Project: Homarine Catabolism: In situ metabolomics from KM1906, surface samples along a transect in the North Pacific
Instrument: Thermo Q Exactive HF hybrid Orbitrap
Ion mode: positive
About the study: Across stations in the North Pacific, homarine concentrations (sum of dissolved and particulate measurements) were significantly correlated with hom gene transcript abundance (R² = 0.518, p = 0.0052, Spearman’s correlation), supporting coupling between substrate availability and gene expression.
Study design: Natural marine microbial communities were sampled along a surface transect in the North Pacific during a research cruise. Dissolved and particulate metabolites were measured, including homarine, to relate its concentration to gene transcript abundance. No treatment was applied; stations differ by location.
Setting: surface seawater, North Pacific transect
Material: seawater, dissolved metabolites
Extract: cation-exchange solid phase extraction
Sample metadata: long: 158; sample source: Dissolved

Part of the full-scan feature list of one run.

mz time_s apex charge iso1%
125.071 231 2.0e5 - -
70.066 233 3.6e5 - -
110.060 235 1.6e5 1 10
119.069 235 1.4e5 - -
118.123 236 8.2e4 - -
131.118 246 2.3e5 - -
95.024 246 1.6e5 - -
141.113 247 8.9e4 - -
81.045 248 1.1e5 - -
116.107 251 2.4e5 - -
182.165 251 1.4e5 - -
116.107 254 2.6e5 - -
119.069 257 1.4e5 - -
131.118 258 2.4e5 - -
125.071 258 2.4e5 - -
139.050 258 8.4e4 - -
269.035 259 2.8e5 - -
112.062 260 1.6e5 - -
190.050 261 5.9e5 1 12
383.153 261 1.0e5 - -
99.056 265 9.4e4 - -
296.046 269 3.0e6 - -
116.107 269 2.6e5 - -
128.954 269 1.7e5 - -
274.274 270 7.8e4 - -
62.061 274 3.5e5 - -
85.051 279 5.0e5 - -
163.050 280 3.4e5 1 10
62.061 280 3.1e5 - -
106.087 281 8.3e4 - -
273.089 287 9.6e4 - -
131.118 288 2.4e5 - -
96.045 291 6.6e6 1 6
62.061 291 2.9e5 - -
136.062 292 1.1e5 - -
87.092 293 2.5e5 - -
265.003 293 2.2e5 - -
107.967 293 1.9e5 - -
520.355 294 9.4e4 1 48
62.061 296 3.0e5 - -
112.062 298 2.0e5 - -
100.112 300 1.3e5 - -
297.050 301 1.3e5 - -
92.037 302 7.3e5 - -
87.092 305 2.2e5 - -
125.071 306 2.1e5 - -
135.096 307 1.1e5 - -
135.096 310 1.4e5 - -
114.066 310 1.2e5 - -
181.102 317 3.1e5 - -
136.994 317 1.9e5 - -
106.087 320 8.2e4 - -
116.107 324 2.6e5 - -
84.064 325 1.6e5 - -
62.061 327 3.7e5 - -
128.954 327 1.6e5 - -
140.068 327 1.5e5 - -
96.081 331 4.6e5 - -
140.068 331 1.5e5 - -
136.051 331 1.2e5 - -
97.084 332 3.0e5 - -
135.097 336 1.1e5 - -
87.092 337 2.7e5 - -
96.056 339 1.1e5 - -
112.062 340 3.2e5 - -
100.076 340 2.4e5 - -
75.100 340 2.2e5 - -
199.127 340 2.1e5 - -
97.040 340 7.9e4 - -
95.061 341 1.6e5 - -
141.074 342 5.0e7 1 5
140.068 342 1.9e5 - -
98.091 342 1.2e5 - -
80.050 342 1.1e5 - -
292.014 342 1.0e5 - -
166.097 342 9.3e4 - -
142.080 343 1.5e7 1 7
138.055 343 3.6e6 1 7
97.084 343 3.8e5 - -
70.066 343 3.8e5 - -
174.137 343 2.3e5 - -
324.077 343 1.4e5 - -
338.342 344 5.6e5 - -
115.123 345 4.1e5 - -
125.071 345 2.2e5 - -
207.124 347 3.9e5 1 12
128.131 347 1.3e5 - -
61.040 354 9.5e5 - -
141.113 354 9.4e4 - -
313.143 354 8.1e4 1 35
83.061 357 3.2e6 - -
118.123 358 1.2e5 - -
115.123 359 3.9e5 - -
163.050 361 1.2e5 - -
130.159 371 1.7e5 - -
61.040 374 2.6e5 - -
125.071 380 2.3e5 - -
247.167 381 1.1e6 - -
124.087 381 6.7e5 - -
128.954 385 1.9e5 - -
